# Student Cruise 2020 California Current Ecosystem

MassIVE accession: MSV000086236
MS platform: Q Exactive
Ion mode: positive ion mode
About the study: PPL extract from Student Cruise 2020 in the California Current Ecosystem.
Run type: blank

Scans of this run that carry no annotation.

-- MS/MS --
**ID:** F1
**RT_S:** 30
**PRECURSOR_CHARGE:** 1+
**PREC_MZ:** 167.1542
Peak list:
84.9602|100.0
102.9706|27.8
120.9810|15.7
143.9968|5.7
167.1543|58.4

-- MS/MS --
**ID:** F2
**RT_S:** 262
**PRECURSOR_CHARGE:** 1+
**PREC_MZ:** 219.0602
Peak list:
79.0081|5.3
82.9454|19.3
85.0653|7.0
95.0860|6.1
101.0602|7.5
105.0713|6.5
111.0445|8.7
155.0838|5.7
173.0953|9.3
201.1120|12.1
219.0605|100.0

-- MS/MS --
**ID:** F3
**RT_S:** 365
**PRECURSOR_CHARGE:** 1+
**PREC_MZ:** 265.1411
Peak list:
81.0711|4.7
91.0543|5.7
91.9524|8.2
109.0649|6.7
113.0602|15.8
114.0635|10.8
119.0862|5.6
121.0647|5.5
125.0597|5.8
128.9538|11.5
137.0600|7.7
145.1019|5.0
161.0967|9.0
163.1119|7.3
187.1113|9.5
201.1282|7.4
205.1226|11.0
219.1376|10.2
224.1353|7.4
229.1235|6.6
247.1337|15.7
257.3041|4.9
265.1420|100.0

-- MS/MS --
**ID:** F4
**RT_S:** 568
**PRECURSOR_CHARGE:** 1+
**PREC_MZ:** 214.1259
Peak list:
102.0012|100.0
214.1259|47.9

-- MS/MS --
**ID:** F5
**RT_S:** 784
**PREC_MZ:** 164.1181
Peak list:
90.9482|16.1
100.0248|6.3
113.9640|100.0
131.9743|31.4
154.9903|4.1
164.1173|5.1
